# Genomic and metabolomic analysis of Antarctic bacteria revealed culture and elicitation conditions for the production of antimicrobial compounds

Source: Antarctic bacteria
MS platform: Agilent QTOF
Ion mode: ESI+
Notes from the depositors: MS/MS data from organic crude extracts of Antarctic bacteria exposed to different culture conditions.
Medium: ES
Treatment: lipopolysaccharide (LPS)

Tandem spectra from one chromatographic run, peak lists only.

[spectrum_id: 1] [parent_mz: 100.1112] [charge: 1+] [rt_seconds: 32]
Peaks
* 54.937[7.4%]
* 55.934[100.0%]
* 60.985[5.7%]
* 63.022[8.1%]
* 71.928[5.1%]
* 72.937[10.9%]
END

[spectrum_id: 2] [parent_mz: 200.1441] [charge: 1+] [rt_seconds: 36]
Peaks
* 53.936[71.0%]
* 54.032[42.3%]
* 56.048[8.9%]
* 56.943[15.7%]
* 56.963[100.0%]
* 72.938[43.9%]
* 84.058[12.6%]
* 91.121[6.0%]
* 99.046[36.3%]
END

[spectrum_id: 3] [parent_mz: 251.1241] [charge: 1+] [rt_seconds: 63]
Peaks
* 51.025[72.3%]
* 55.015[40.0%]
* 65.038[28.1%]
* 77.038[49.0%]
* 78.048[25.9%]
* 105.071[39.0%]
* 116.055[61.3%]
* 128.055[100.0%]
* 140.041[28.0%]
* 180.079[28.9%]
* 191.941[10.1%]
* 196.971[80.0%]
* 207.978[36.7%]
END

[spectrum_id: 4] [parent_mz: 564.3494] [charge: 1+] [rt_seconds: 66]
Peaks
* 57.064[16.4%]
* 87.035[42.1%]
* 89.048[100.0%]
* 111.003[7.6%]
* 113.005[20.2%]
* 123.993[8.7%]
* 128.947[7.6%]
* 133.072[18.3%]
* 140.055[9.9%]
* 169.895[9.8%]
* 302.101[16.2%]
* 305.887[6.7%]
* 343.938[15.9%]
* 507.181[5.7%]
END

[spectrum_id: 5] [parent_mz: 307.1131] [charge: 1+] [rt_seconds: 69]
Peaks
* 77.028[100.0%]
* 78.033[12.3%]
* 94.053[13.5%]
END

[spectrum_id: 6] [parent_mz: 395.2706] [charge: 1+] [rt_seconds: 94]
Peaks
* 54.983[68.5%]
* 56.938[73.7%]
* 59.051[95.8%]
* 77.039[56.8%]
* 93.072[75.2%]
* 96.068[93.9%]
* 105.073[82.2%]
* 107.084[77.3%]
* 109.064[92.5%]
* 111.038[71.7%]
* 113.964[100.0%]
* 119.082[61.6%]
* 221.052[85.0%]
* 232.080[76.7%]
END

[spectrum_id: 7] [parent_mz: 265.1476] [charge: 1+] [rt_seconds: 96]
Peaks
* 55.051[83.0%]
* 55.061[46.5%]
* 58.992[57.6%]
* 63.022[63.6%]
* 67.052[55.8%]
* 77.037[92.2%]
* 91.053[100.0%]
* 115.055[93.5%]
* 130.058[52.0%]
* 139.053[74.6%]
* 143.054[50.9%]
* 154.063[42.2%]
* 166.064[72.4%]
* 167.073[69.2%]
END

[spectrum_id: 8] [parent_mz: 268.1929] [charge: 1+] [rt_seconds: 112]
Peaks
* 51.017[19.2%]
* 65.032[25.3%]
* 77.028[51.8%]
* 80.039[21.6%]
* 91.043[55.9%]
* 93.046[19.1%]
* 107.047[31.2%]
* 117.041[20.2%]
* 118.050[77.9%]
* 128.050[17.0%]
* 140.042[18.9%]
* 166.046[35.7%]
* 167.053[100.0%]
* 168.059[74.1%]
END

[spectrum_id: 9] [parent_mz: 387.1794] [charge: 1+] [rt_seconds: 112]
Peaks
* 65.032[4.3%]
* 77.029[39.9%]
* 79.045[63.2%]
* 91.043[7.8%]
* 103.042[19.4%]
* 105.057[100.0%]
* 106.061[7.2%]
END

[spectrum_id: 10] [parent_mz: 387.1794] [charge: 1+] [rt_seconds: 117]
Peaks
* 77.030[59.6%]
* 78.034[4.0%]
* 79.045[45.8%]
* 80.048[4.5%]
* 91.044[6.3%]
* 103.043[16.7%]
* 105.058[100.0%]
* 106.061[8.0%]
END

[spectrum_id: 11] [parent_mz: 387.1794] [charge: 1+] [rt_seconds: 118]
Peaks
* 51.017[6.1%]
* 77.030[51.2%]
* 79.045[42.4%]
* 91.043[6.6%]
* 103.043[17.9%]
* 105.059[100.0%]
* 106.062[8.4%]
END

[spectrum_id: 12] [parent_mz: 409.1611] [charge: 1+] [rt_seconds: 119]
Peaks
* 57.027[26.7%]
* 91.043[30.5%]
* 117.044[55.2%]
* 118.052[33.5%]
* 143.044[36.8%]
* 185.094[26.3%]
* 190.042[31.4%]
* 192.057[28.8%]
* 195.072[100.0%]
* 196.068[61.0%]
* 219.069[56.8%]
* 234.063[33.8%]
* 237.075[56.7%]
* 263.088[27.3%]
END
